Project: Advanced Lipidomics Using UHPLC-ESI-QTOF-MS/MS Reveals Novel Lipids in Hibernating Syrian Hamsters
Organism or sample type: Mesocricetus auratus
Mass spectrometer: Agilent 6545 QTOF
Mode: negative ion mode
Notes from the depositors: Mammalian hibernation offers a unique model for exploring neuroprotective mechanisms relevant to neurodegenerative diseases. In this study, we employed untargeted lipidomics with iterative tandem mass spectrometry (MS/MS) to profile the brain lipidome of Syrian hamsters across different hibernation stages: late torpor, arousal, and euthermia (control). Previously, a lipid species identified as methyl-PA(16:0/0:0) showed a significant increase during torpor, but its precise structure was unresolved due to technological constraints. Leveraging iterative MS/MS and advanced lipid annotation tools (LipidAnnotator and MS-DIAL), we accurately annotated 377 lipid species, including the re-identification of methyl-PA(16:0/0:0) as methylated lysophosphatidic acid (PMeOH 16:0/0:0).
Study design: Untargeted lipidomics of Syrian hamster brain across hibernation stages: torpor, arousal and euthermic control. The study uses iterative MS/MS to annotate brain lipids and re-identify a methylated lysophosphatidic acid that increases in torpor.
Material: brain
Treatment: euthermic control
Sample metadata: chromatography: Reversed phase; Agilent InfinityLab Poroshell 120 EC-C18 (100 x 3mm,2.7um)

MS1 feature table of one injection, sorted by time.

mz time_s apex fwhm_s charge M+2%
118.040 1021 7.7e2 48 - -
359.030 1022 3.4e3 342 - -
690.997 1022 1.9e3 320 - -
605.024 1022 1.3e3 6 - -
482.297 1023 8.0e2 8 - -
552.029 1023 7.7e2 35 - -
595.994 1024 1.3e3 301 - -
255.197 1024 7.8e2 4 - -
636.007 1025 8.2e2 48 - -
200.945 1026 7.7e2 12 - -
237.080 1027 1.0e3 64 - -
442.036 1027 7.5e2 67 - -
353.203 1028 1.1e3 40 - -
407.186 1029 1.8e3 361 - -
482.319 1030 1.0e3 102 - -
687.022 1031 9.0e2 56 - -
117.018 1031 7.7e2 21 - -
842.963 1031 7.6e2 51 - -
472.002 1032 1.3e3 131 - -
183.004 1033 2.9e3 316 - -
622.983 1033 8.7e2 163 - -
804.935 1034 9.9e2 161 - -
101.001 1035 1.3e3 9 - -
199.097 1035 7.7e2 22 - -
255.197 1037 7.7e2 7 - -
718.984 1037 7.7e2 60 - -
322.966 1038 1.7e3 197 - -
199.006 1038 9.1e2 159 - -
842.972 1038 7.7e2 10 1 -
143.990 1039 5.5e3 311 - -
446.977 1039 7.9e2 5 - -
297.151 1040 4.6e3 345 - -
842.958 1040 7.5e2 12 - -
858.948 1040 8.9e2 127 - -
389.029 1040 8.0e2 96 - -
695.545 1042 7.6e2 244 - -
676.996 1042 7.9e2 81 - -
381.232 1043 8.1e2 41 - -
181.991 1043 7.5e2 52 - -
731.004 1044 7.5e2 33 - -
482.297 1044 9.1e2 15 - -
540.980 1044 8.6e2 47 - -
566.996 1045 8.2e2 13 - -
102.931 1046 2.3e3 335 - -
853.000 1047 8.5e2 63 - -
997.012 1048 1.9e3 349 1 -
605.021 1048 1.4e3 49 - -
348.013 1048 1.1e3 41 - -
270.250 1049 1.0e3 18 - -
306.025 1049 1.8e3 316 - -
700.480 1050 7.3e2 88 - -
842.959 1051 8.3e2 11 - -
446.964 1051 1.1e3 53 - -
900.943 1052 1.3e3 309 - -
818.948 1052 8.3e2 53 - -
732.982 1054 1.8e3 311 - -
433.318 1054 7.7e2 32 - -
552.031 1054 7.7e2 8 - -
773.004 1055 1.2e3 81 - -
305.055 1056 8.1e2 6 - -
282.952 1056 8.6e2 63 - -
786.990 1056 8.2e2 64 - -
309.172 1059 2.0e3 359 - -
526.989 1059 1.9e3 327 - -
139.005 1059 8.3e2 46 - -
482.298 1059 7.6e2 10 - -
692.968 1059 1.6e3 205 - -
319.015 1060 1.1e3 201 - -
677.996 1060 8.3e2 94 - -
790.945 1060 7.9e2 82 - -
605.022 1061 1.2e3 12 - -
689.015 1062 1.3e3 312 - -
205.159 1062 7.5e2 90 - -
568.975 1064 2.2e3 316 - -
430.015 1066 9.7e2 48 - -
801.014 1066 8.0e2 5 - -
194.081 1066 7.9e2 43 - -
652.970 1067 7.5e2 310 - -
605.024 1068 1.2e3 6 - -
475.173 1068 8.3e2 68 - -
353.202 1069 1.1e3 24 - -
101.001 1070 1.3e3 10 - -
388.028 1070 2.3e3 335 - -
591.023 1071 7.5e2 23 - -
341.268 1072 1.0e3 343 - -
238.074 1072 7.4e2 16 - -
327.184 1073 9.0e2 6 - -
401.018 1074 8.3e2 31 - -
605.020 1075 1.1e3 8 - -
608.992 1076 2.1e3 313 - -
121.028 1076 1.8e3 25 - -
828.979 1076 7.6e2 14 - -
633.018 1076 2.6e3 195 - -
647.027 1077 3.1e3 323 - -
715.018 1077 1.7e3 321 - -
898.962 1077 1.3e3 299 - -
860.924 1077 1.1e3 146 - -
551.023 1077 4.6e3 329 1 -
884.964 1077 2.4e3 87 1 -
814.988 1077 2.1e3 312 - -
635.008 1077 2.1e3 270 - -
856.973 1077 1.9e3 300 - -
880.997 1077 1.4e3 236 - -
895.009 1077 1.4e3 294 - -
882.983 1077 1.1e3 27 - -
773.004 1077 9.4e2 12 - -
221.003 1077 8.5e2 8 - -
1186.966 1077 8.0e2 4 - -
429.013 1078 5.9e3 324 - -
923.004 1078 5.4e3 4 1 -
757.020 1078 4.6e3 275 - -
924.979 1078 3.5e3 10 1 -
964.993 1078 2.0e3 5 - -
844.949 1078 1.6e3 70 - -
1046.995 1078 1.3e3 8 - -
1170.986 1078 1.3e3 4 - -
1088.984 1078 1.0e3 9 - -
1128.994 1078 9.8e2 3 - -
181.070 1078 7.7e2 6 - -
759.000 1078 1.6e3 172 - -
676.998 1078 1.1e3 6 - -
554.978 1078 1.1e3 2 - -
139.023 1078 1.0e3 2 - -
472.976 1078 9.9e2 9 - -
1006.981 1078 8.9e2 6 - -
760.974 1078 7.5e2 5 - -
842.592 1079 2.1e3 2 1 -
656.975 1079 2.0e3 3 - -
471.002 1079 1.9e3 4 - -
553.005 1079 1.6e3 10 - -
844.604 1079 1.6e3 2 1 -
328.963 1079 1.2e3 4 - -
131.034 1079 1.1e3 15 - -
430.986 1079 1.1e3 4 - -
185.898 1079 9.5e2 3 - -
862.969 1079 9.3e2 4 - -
870.623 1079 9.0e2 3 - -
718.983 1079 8.0e2 7 - -
247.978 1079 7.5e2 9 - -
180.923 1079 7.3e2 5 - -
492.969 1079 3.0e3 4 1 -
1020.025 1079 2.8e3 3 1 -
574.972 1079 2.7e3 4 - -
306.996 1079 2.5e3 4 - -
410.966 1079 2.4e3 4 - -
698.964 1079 2.2e3 4 1 -
388.999 1079 1.7e3 4 - -
187.096 1079 1.7e3 65 - -
816.575 1079 1.5e3 4 1 -
204.972 1079 1.5e3 4 - -
1039.924 1079 1.4e3 5 1 -
117.019 1079 1.3e3 9 - -
224.911 1079 1.3e3 2 - -
186.897 1079 1.3e3 3 - -
101.002 1079 1.2e3 4 - -
512.990 1079 1.0e3 5 - -
390.890 1079 1.0e3 3 - -
904.956 1079 9.9e2 4 - -
188.898 1079 9.2e2 4 - -
762.919 1079 8.9e2 4 - -
370.951 1079 8.1e2 2 - -
594.992 1079 7.5e2 17 - -
822.953 1079 7.4e2 4 - -
184.896 1080 3.5e3 4 - -
123.968 1080 3.4e3 5 - -
780.966 1080 1.8e3 4 - -
680.916 1080 9.9e2 3 - -
598.913 1080 9.6e2 3 - -
126.058 1080 5.0e3 4 - -
268.928 1080 1.3e3 3 - -
142.940 1080 1.1e3 2 - -
616.960 1080 1.0e3 4 - -
145.050 1080 8.3e2 10 - -
116.928 1081 5.5e3 20 - -
120.923 1081 2.6e3 6 - -
187.014 1081 1.6e3 3 - -
106.989 1081 1.5e3 3 - -
610.966 1081 1.4e3 74 - -
249.067 1081 9.7e2 3 - -
186.018 1081 8.4e2 3 - -
534.957 1081 7.6e2 4 - -
200.945 1081 2.9e3 3 - -
282.949 1081 2.5e3 4 - -
446.956 1081 2.1e3 3 - -
528.959 1081 1.5e3 5 - -
215.046 1081 1.4e3 3 - -
652.946 1081 9.0e2 4 - -
352.999 1081 8.8e2 7 - -
570.944 1081 7.6e2 4 - -
178.841 1082 2.2e3 7 - -
364.952 1082 1.6e3 4 - -
149.979 1082 1.4e3 5 - -
260.874 1082 7.6e2 3 - -
172.998 1082 2.4e3 3 - -
172.002 1082 8.1e2 3 - -
150.999 1082 8.0e2 4 - -
176.843 1083 1.3e3 6 - -
222.790 1083 9.9e2 7 - -
228.938 1083 2.4e3 12 - -
134.894 1083 8.5e2 10 - -
184.944 1084 3.4e3 6 - -
110.008 1084 1.3e3 8 - -
244.911 1084 1.1e3 5 - -
180.839 1084 9.6e2 6 - -
469.007 1089 7.5e2 19 - -
169.972 1101 8.3e2 24 - -
207.946 1120 7.5e2 25 - -
